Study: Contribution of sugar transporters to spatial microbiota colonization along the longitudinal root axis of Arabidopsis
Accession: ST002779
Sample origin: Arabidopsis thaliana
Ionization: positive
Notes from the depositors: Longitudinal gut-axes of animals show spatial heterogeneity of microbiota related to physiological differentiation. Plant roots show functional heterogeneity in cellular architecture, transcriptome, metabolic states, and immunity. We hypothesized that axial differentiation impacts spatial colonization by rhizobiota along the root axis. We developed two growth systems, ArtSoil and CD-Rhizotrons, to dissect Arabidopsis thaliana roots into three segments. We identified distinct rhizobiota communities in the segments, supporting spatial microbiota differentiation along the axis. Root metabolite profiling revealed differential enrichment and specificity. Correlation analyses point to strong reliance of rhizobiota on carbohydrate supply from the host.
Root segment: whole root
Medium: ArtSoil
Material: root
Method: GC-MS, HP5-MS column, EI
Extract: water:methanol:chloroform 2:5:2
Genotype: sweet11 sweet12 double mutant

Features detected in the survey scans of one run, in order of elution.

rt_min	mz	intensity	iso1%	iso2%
11.80	104.0	3.9e3	-	-
11.80	114.0	1.9e3	-	-
11.80	65.0	1.5e3	-	-
11.80	145.0	1.2e3	-	-
11.81	250.1	9.3e3	19	-
11.81	91.0	9.1e3	12	-
11.81	146.1	6.6e3	-	-
11.81	105.1	6.5e3	-	-
11.81	103.0	6.2e3	-	-
11.81	117.0	5.0e3	-	-
11.81	102.0	3.2e3	-	-
11.81	144.0	2.2e3	-	-
11.81	159.0	2.1e3	-	-
11.81	89.0	1.8e3	-	-
11.81	205.0	1.7e3	-	-
11.81	173.0	1.9e3	-	-
11.82	83.0	1.9e3	-	-
11.82	187.0	1.3e3	-	-
11.82	153.1	2.2e3	-	-
11.82	204.0	1.6e3	-	-
11.83	272.0	2.1e3	-	-
11.83	369.0	1.7e3	26	-
11.88	71.1	2.9e3	-	-
11.88	85.1	2.2e3	-	-
11.92	157.0	1.6e3	-	-
11.92	144.0	1.3e3	-	-
11.93	118.0	2.3e3	-	-
11.93	128.0	2.1e3	-	-
11.93	177.0	2.0e3	-	-
11.93	141.0	1.5e3	-	-
11.93	244.0	1.5e3	-	-
11.93	116.0	8.0e3	-	-
11.93	143.0	2.6e3	-	-
11.93	186.0	1.3e3	-	-
11.93	117.0	1.1e4	-	-
11.93	205.1	1.0e4	22	-
11.93	100.0	2.5e3	-	-
11.93	119.0	1.6e3	-	-
11.93	261.0	1.2e3	-	-
11.94	234.1	6.9e3	27	-
11.94	71.0	4.8e3	-	-
11.94	218.1	1.9e3	-	-
11.94	393.1	1.2e3	-	-
11.94	231.0	2.5e3	-	-
11.94	191.0	3.1e3	-	-
11.95	299.0	1.7e3	-	-
11.96	373.1	2.0e3	35	28
11.97	155.0	1.7e3	-	-
11.97	221.0	1.6e3	-	-
11.99	283.0	2.8e3	-	-
11.99	225.0	1.3e3	-	-
11.99	211.0	7.5e3	19	13
12.00	227.0	1.7e3	-	-
12.01	217.1	4.3e3	-	-
12.01	129.0	2.7e3	-	-
12.02	157.0	2.8e3	-	-
12.03	156.0	5.6e3	-	-
12.04	208.9	1.3e3	-	-
12.04	327.1	5.9e3	-	-
12.04	254.1	3.5e3	29	11
12.04	328.1	2.2e3	-	-
12.04	179.0	2.1e3	-	-
12.04	193.0	1.3e3	-	-
12.05	267.0	1.4e3	-	-
12.05	244.0	1.9e3	-	-
12.08	217.1	4.0e3	-	-
12.09	219.0	1.2e3	-	-
12.13	159.0	1.3e3	-	-
12.13	70.1	1.8e3	-	-
12.13	142.1	4.4e3	-	-
12.14	102.0	1.5e3	-	-
12.17	101.0	2.4e3	-	-
12.17	245.1	1.7e3	-	-
12.17	114.0	1.3e3	-	-
12.18	348.1	8.0e3	31	14
12.18	140.0	2.1e3	-	-
12.18	274.1	1.8e3	20	-
12.18	205.0	1.3e3	-	-
12.18	203.0	1.2e3	-	-
12.18	230.1	1.0e4	26	14
12.18	84.0	7.0e3	-	-
12.18	129.0	6.4e3	-	-
12.18	218.1	5.6e3	-	-
12.18	100.0	4.5e3	-	-
12.18	258.0	3.8e3	30	17
12.18	204.0	3.7e3	-	-
12.18	174.0	1.9e3	-	-
12.18	113.0	1.7e3	-	-
12.18	363.1	3.6e3	38	18
12.18	221.0	1.9e3	-	-
12.18	320.1	1.3e3	-	-
12.19	219.0	1.7e3	-	-
12.19	217.1	6.1e3	-	-
12.19	154.0	1.4e3	-	-
12.20	173.0	1.4e3	-	-
12.20	201.0	1.3e3	-	-
12.21	188.0	1.5e3	-	-
12.22	267.0	5.3e3	30	13
12.22	223.1	3.8e3	26	-
12.22	193.0	2.9e3	21	-
